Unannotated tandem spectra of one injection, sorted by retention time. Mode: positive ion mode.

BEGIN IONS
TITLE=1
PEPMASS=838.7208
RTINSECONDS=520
184.0724 50
264.2678 107
395.3146 81
397.3311 88
407.3176 25
409.3344 22
421.3311 115
575.5043 155
579.5334 153
589.5175 56
603.5351 45
618.6174 42
644.6373 65
646.6482 27
653.5460 144
655.6176 170
658.6476 223
660.6688 38
676.6586 87
694.5956 301
694.6804 999
761.4990 55
773.5377 47
778.6068 37
779.6108 407
780.6115 54
791.5563 37
836.0214 22
END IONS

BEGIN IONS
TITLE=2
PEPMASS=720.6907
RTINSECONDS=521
421.3307 43
423.3479 37
579.5319 48
601.5164 41
618.6195 23
658.6086 999
720.6954 173
END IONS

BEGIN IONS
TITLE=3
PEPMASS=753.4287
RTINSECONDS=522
184.0735 38
362.2775 31
379.3932 50
392.2894 20
407.3184 21
421.3319 177
423.3479 162
435.3452 25
449.3611 20
579.5312 204
601.5184 225
605.5421 50
605.5781 28
618.6168 21
644.6353 36
658.6071 959
694.5190 40
703.6103 22
720.4627 44
720.6091 999
720.6962 741
753.4272 802
END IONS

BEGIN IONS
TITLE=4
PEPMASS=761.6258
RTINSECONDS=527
184.0726 741
185.0759 112
411.3468 227
455.3137 72
651.5307 62
756.6103 999
END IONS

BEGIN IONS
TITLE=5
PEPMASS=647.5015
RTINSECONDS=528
263.2338 8
313.2713 29
341.3037 110
369.3343 35
573.4848 306
607.5616 234
625.5807 6
642.5999 39
645.4665 9
647.5005 999
END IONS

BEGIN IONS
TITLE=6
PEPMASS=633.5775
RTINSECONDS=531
252.2680 97
253.2713 54
264.2683 999
265.2717 773
282.2787 170
283.2818 106
368.3882 27
369.3931 29
599.5024 540
603.6281 96
607.5645 168
615.6257 399
631.6365 43
END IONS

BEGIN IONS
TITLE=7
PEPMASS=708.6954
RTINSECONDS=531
59.0639 211
264.2688 19
265.2525 28
381.2985 17
407.3147 18
409.3309 853
411.3458 190
435.3461 265
437.3625 30
575.5022 291
603.5335 478
632.6324 95
633.6276 29
650.6439 20
672.6267 162
687.5516 51
691.5816 41
706.4503 18
708.6855 999
END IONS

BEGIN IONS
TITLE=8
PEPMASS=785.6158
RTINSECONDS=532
59.0631 108
184.0720 264
185.0758 36
409.3265 26
435.3447 27
451.3562 20
575.4964 22
599.5012 247
603.5302 64
609.1822 41
708.6069 35
708.6845 36
708.7101 36
727.5646 37
744.4617 39
744.5906 156
749.5462 352
749.5754 104
749.6364 999
783.1050 34
END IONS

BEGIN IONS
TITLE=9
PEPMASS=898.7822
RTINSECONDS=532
184.0724 167
599.4988 99
601.5165 143
749.6368 22
785.5936 83
786.5984 999
881.7545 41
898.7790 535
END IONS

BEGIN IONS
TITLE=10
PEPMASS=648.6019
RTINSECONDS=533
292.1200 20
337.2752 81
347.1706 26
429.3717 128
442.2913 65
592.4017 22
601.5012 26
601.5209 24
602.5120 999
623.5015 807
630.6126 25
646.4090 43
648.6002 43
END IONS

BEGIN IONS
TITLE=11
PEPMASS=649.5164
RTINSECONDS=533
145.1008 8
147.1171 9
263.2383 9
291.1140 12
292.1181 8
337.2717 21
347.1781 11
348.1801 20
403.2440 11
429.3644 12
429.3798 13
441.2941 23
442.2949 44
536.3486 8
592.3935 13
602.4496 8
602.5094 258
623.4568 7
623.5018 202
630.6100 11
631.6172 9
646.4279 9
647.3920 9
647.4666 16
649.5179 999
END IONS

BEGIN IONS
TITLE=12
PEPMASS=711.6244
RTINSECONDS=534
59.0631 156
311.2527 85
313.2695 75
339.2879 98
383.3108 72
395.3460 141
397.3292 92
408.3134 65
410.3322 103
411.3397 143
412.3473 65
579.5341 755
602.5155 152
605.5366 97
606.5510 119
623.4949 68
635.5947 70
648.4656 543
649.4628 438
649.5181 999
659.5914 460
670.5687 89
670.5958 70
670.6238 69
670.6385 70
677.5954 75
694.6302 182
711.6228 673
END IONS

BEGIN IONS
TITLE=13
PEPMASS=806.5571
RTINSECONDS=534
184.0725 280
185.0753 12
648.4602 17
649.5229 15
711.6218 18
711.7025 17
751.6437 25
771.5403 12
787.6046 577
806.5645 999
END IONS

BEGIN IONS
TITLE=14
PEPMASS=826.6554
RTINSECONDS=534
184.0725 203
787.6075 282
806.5616 999
826.6610 65
END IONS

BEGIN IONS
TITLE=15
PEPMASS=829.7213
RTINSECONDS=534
184.0727 290
627.5291 21
632.6165 22
663.6331 22
711.7096 24
787.5998 242
787.6676 24
806.5612 999
806.6979 29
826.6548 68
826.6860 33
826.7131 45
827.0959 21
829.7145 854
END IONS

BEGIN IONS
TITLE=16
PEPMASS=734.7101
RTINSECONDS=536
184.0722 135
245.2261 25
263.2356 58
264.2669 64
265.2521 24
407.3152 566
409.3301 131
435.3458 708
437.3615 999
439.3765 39
461.3600 41
463.3768 69
489.3958 22
547.4723 32
573.4874 95
601.5170 817
616.1747 73
629.5481 683
632.6323 61
640.6376 26
650.4654 54
658.6464 282
676.5577 77
676.6632 46
699.5920 26
717.5992 218
732.3070 29
734.7080 183
END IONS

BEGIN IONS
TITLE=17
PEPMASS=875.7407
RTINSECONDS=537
59.0636 36
184.0729 69
549.4841 23
573.4890 24
575.5012 114
576.5035 181
577.5166 77
578.5193 145
601.5179 93
602.5193 181
788.6121 43
844.7297 88
846.6948 999
858.7621 36
END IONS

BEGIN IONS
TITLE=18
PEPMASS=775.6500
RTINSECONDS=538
59.0632 28
347.1775 53
385.2342 32
441.2906 106
591.3974 49
647.4578 999
739.5845 286
775.6516 156
END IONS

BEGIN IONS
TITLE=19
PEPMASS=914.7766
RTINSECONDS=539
59.0636 20
547.4686 70
549.4844 48
561.4565 29
563.4664 45
575.5033 59
587.4655 75
589.4808 84
597.4845 31
599.5018 92
601.5173 57
603.5398 29
615.4993 74
617.5125 23
631.4919 43
632.4931 87
647.4584 153
739.5845 58
775.6364 59
795.6270 21
843.7103 88
860.5208 40
860.5519 29
860.6636 53
860.7288 468
879.7417 290
897.7491 37
914.7722 999
END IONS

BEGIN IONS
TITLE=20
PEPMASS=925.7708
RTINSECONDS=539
59.0631 26
547.4708 18
575.4995 16
587.4689 10
597.4866 27
599.5086 50
601.5164 25
603.5312 24
604.5366 27
615.4924 24
617.5153 14
631.4957 28
632.4979 47
647.4675 30
794.6157 16
795.6337 13
843.7064 19
852.6652 10
860.5707 11
860.6429 11
860.7299 101
861.7374 10
879.7409 156
908.7686 9
914.4963 15
914.7617 438
925.7601 999
END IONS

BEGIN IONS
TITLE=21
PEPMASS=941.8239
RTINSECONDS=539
59.0630 33
860.7260 22
879.7402 53
914.6964 25
914.7594 98
914.8170 20
925.6621 25
925.7544 999
941.8151 498
END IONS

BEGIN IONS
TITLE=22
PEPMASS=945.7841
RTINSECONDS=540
59.0633 28
879.7411 14
914.7532 13
914.7957 14
925.7605 208
941.7968 537
945.7853 999
END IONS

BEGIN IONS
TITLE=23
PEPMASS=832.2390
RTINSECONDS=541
184.0724 27
197.0802 27
221.0846 30
281.0507 46
299.0618 35
355.0701 208
415.0361 22
429.0887 39
503.1066 37
627.5299 157
652.5364 179
729.5624 30
743.5789 23
761.5902 30
775.5938 24
793.6082 999
832.2392 994
END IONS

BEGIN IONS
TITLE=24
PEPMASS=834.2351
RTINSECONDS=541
184.0722 47
221.0825 21
239.0939 39
281.0491 23
285.0102 21
295.1072 20
299.0622 86
355.0698 257
356.0722 35
357.0687 61
359.0291 38
415.0379 39
417.0309 25
429.0901 47
503.1077 49
505.1035 21
600.5040 39
627.5325 58
652.5390 69
793.5572 42
793.6140 374
831.7314 31
832.2372 999
832.5778 59
834.2393 626
END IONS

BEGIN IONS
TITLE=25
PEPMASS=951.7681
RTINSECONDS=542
59.0636 24
573.4868 5
575.5027 15
587.4642 5
599.5032 11
794.6127 6
867.7040 9
872.7123 149
884.7217 163
948.7721 10
951.7770 999
END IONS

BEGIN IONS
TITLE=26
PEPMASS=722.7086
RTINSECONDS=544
59.0634 119
263.2387 14
264.2681 13
395.3161 34
397.3318 46
407.3163 46
409.3296 52
421.3302 126
423.3450 331
425.3613 180
435.3504 27
449.3612 38
549.4826 16
575.5017 36
577.5166 30
581.5377 15
589.5182 35
591.5344 27
603.5329 279
617.5511 72
646.6475 110
664.6584 24
678.6725 47
686.6415 203
696.6148 126
696.6814 85
705.5994 21
722.7109 999
END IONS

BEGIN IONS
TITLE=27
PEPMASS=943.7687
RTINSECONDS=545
59.0630 31
597.4818 38
601.5154 92
602.5231 25
603.5327 49
722.6274 102
722.7095 132
853.4917 28
853.7226 999
943.7620 743
END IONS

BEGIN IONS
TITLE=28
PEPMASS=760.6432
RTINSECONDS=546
184.0729 456
185.0760 24
463.3760 27
487.3785 26
489.3965 27
573.4861 60
601.5175 999
743.6164 22
END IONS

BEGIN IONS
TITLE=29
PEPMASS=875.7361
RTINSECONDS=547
277.2157 22
575.5012 355
576.5065 370
577.5163 179
578.5212 318
587.4745 28
589.4818 101
601.5193 175
602.5217 409
603.5311 28
604.5369 43
613.4813 147
615.4976 34
616.5040 21
811.6073 20
858.7582 96
869.7183 999
END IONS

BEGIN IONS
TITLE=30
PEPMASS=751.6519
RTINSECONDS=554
59.0634 120
265.2527 21
409.3298 606
411.3450 382
437.3618 66
577.5173 77
605.5469 715
710.6251 999
751.6505 675
END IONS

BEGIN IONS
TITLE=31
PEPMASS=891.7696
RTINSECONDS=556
409.3310 56
435.3465 199
437.3609 115
439.3771 212
463.3777 140
549.4861 96
573.4913 44
574.4883 50
575.5010 151
576.5042 94
577.5109 111
578.5182 83
591.4920 40
592.4962 51
593.5047 36
594.5149 33
600.5050 66
603.5325 341
604.5330 43
616.4969 32
617.5046 75
618.5093 79
631.5644 84
736.6401 999
736.7231 96
856.7379 434
874.7537 84
891.7732 980
END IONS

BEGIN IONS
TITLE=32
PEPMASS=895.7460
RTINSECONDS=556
277.2169 46
574.4867 37
575.5004 55
576.5045 81
577.5096 80
578.5149 61
591.5060 41
592.5060 44
599.5034 71
600.5034 63
601.5182 145
603.5311 106
611.4626 31
613.4814 248
615.4944 195
617.5049 66
618.5096 62
639.4920 52
701.6622 75
736.6446 132
856.7462 263
874.7558 36
891.4522 30
891.5151 34
891.6994 999
891.7711 740
892.8889 29
END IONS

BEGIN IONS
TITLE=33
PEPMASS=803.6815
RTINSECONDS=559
59.0643 49
184.0727 22
465.3904 30
489.3929 24
575.5044 25
743.6190 34
762.5974 48
762.6603 189
767.6124 999
803.6814 675
END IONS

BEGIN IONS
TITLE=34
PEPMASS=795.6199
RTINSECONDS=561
197.0802 130
652.5338 45
654.5464 20
724.6376 32
763.5977 15
777.6152 21
793.6261 703
795.6262 999
END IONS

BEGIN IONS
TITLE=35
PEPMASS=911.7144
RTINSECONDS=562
517.4218 34
519.4386 73
541.4218 47
551.5001 25
565.4830 54
567.4374 33
573.4838 68
576.5027 23
599.4983 29
653.5421 23
761.5034 31
773.5432 35
793.6149 92
795.6236 118
821.6606 91
838.5690 59
838.6860 999
911.7231 991
END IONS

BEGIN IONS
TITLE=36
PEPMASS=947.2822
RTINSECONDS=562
59.0638 29
793.6079 91
795.6248 34
821.6573 34
838.6105 23
838.6860 214
911.5333 26
911.7238 999
944.2936 23
947.2795 430
END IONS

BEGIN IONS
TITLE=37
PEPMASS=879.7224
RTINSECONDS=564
577.5132 86
578.5187 129
579.5293 89
580.5314 119
597.4807 50
599.5050 45
605.5477 71
606.5506 138
623.4960 36
794.6275 53
796.6349 31
817.6082 999
819.6152 52
829.5579 203
829.7071 719
END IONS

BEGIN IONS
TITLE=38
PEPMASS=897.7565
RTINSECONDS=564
179.1426 5
277.2160 20
599.5029 14
600.5048 16
601.5176 7
603.5340 75
613.4786 12
615.4968 138
617.5123 20
641.5077 9
817.6082 7
879.6265 10
879.7410 149
880.7459 9
894.9083 8
897.7510 999
END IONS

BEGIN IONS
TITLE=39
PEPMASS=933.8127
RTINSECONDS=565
603.5328 74
606.5551 22
615.4974 124
617.5097 21
817.6083 21
897.5786 138
897.7523 999
898.7562 35
916.7668 22
933.8011 803
END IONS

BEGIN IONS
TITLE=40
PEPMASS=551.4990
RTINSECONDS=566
197.0798 390
237.1113 31
263.1274 20
503.3532 46
517.3673 44
523.3802 67
535.3766 999
551.5022 251
END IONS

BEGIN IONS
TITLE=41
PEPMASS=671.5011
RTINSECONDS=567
149.1329 10
161.1312 10
163.1491 9
197.0803 271
215.1793 10
229.1962 9
237.1110 20
263.1277 9
509.3608 9
577.4206 11
591.4426 13
603.4417 113
603.5314 35
627.4730 11
639.4742 27
641.4913 22
653.4932 19
659.5040 446
671.5036 999
END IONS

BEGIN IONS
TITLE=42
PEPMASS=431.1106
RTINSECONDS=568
116.9673 72
195.0357 618
197.0810 78
237.0833 999
331.1903 29
367.2278 21
381.2426 37
399.2541 197
431.1087 42
END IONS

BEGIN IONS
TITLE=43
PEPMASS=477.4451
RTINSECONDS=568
149.1321 25
163.1478 29
195.0357 899
197.0779 28
237.0824 999
367.2239 32
399.2505 158
431.1152 66
431.3856 30
477.4467 334
END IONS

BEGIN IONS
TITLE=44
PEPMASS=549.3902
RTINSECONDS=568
147.1167 46
149.1338 47
161.1289 42
163.1464 32
175.1450 41
177.1623 65
189.1609 56
191.1788 43
195.0355 712
197.0796 392
203.1781 50
217.1910 68
231.2219 30
237.0821 999
237.2309 48
265.1211 25
299.2657 41
331.2057 41
351.3006 37
399.2591 234
430.3748 41
431.1115 180
431.3755 24
477.3275 127
477.4448 791
517.3644 27
531.3844 45
549.3956 610
END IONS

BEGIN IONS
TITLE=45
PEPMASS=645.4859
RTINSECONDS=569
154.0639 16
163.1477 17
177.1621 18
197.0802 369
203.1809 15
231.0978 13
237.0819 20
237.1102 32
245.2349 14
393.3479 21
399.2560 14
435.3871 15
477.4446 83
509.3682 16
549.3715 20
549.3907 60
549.4169 23
549.4849 121
558.1613 16
563.4070 18
613.4697 13
617.1746 46
617.4600 191
617.5110 536
627.4669 22
627.4863 13
643.4297 13
645.4865 999
END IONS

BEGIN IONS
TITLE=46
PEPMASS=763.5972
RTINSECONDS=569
184.0730 75
197.0795 61
267.2649 21
411.3466 599
439.3781 687
467.4097 56
477.4491 29
495.4352 55
523.4768 22
549.4057 26
549.4926 42
551.4990 169
552.5114 21
563.4263 20
579.5320 426
607.5616 108
613.4569 29
617.4595 109
617.5157 194
645.4855 668
703.5709 52
712.4680 34
712.5464 44
712.6427 992
731.5552 28
761.2002 20
763.6030 999
END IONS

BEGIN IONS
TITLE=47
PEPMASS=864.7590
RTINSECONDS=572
197.0805 25
313.2724 11
519.4379 71
543.4388 27
545.4557 17
547.4691 22
549.4861 123
551.5011 111
563.4644 18
565.4795 79
567.4383 10
573.4850 39
575.5023 18
577.5174 93
591.4957 393
593.5116 38
599.4996 11
601.5153 17
619.5269 34
621.4857 10
623.5032 21
777.6169 10
795.6337 443
806.5673 15
829.7223 27
847.7357 145
862.0068 10
864.7559 999
END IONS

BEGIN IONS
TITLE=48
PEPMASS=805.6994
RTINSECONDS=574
59.0631 112
263.2351 18
265.2507 16
491.4080 352
493.4230 602
517.4257 40
519.4402 303
521.4543 20
545.4564 102
547.4718 137
549.4833 21
573.4864 216
575.4976 50
577.5142 32
601.5148 481
622.4843 27
746.4847 24
773.6634 44
790.6882 747
805.7007 999
END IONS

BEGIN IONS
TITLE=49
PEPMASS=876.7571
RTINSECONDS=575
264.2671 22
575.5016 222
576.5063 85
577.5175 999
578.5217 90
579.5283 245
601.5157 28
602.5191 84
603.5331 766
605.5479 38
805.7015 50
852.7054 343
858.7684 119
859.7662 61
874.0236 27
END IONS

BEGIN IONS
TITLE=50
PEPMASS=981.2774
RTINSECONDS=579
281.0513 24
299.0620 34
355.0690 48
356.0683 30
429.0869 59
430.0882 49
503.1057 39
504.1057 47
578.5171 17
606.5505 20
879.7396 838
981.2751 999
END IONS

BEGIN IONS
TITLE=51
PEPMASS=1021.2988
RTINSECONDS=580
59.0641 25
299.0618 25
355.0692 41
356.0692 22
359.0276 21
429.0905 47
430.0866 36
503.1089 37
504.1093 41
879.7454 102
964.2471 23
980.7841 32
980.8224 49
981.2795 999
1021.3056 686
END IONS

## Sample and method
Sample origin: Rattus norvegicus
Preparation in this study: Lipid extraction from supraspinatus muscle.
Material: supraspinatus muscle
Setting: left shoulder
Health: rotator cuff tear
Time: 60 days after surgery
Project: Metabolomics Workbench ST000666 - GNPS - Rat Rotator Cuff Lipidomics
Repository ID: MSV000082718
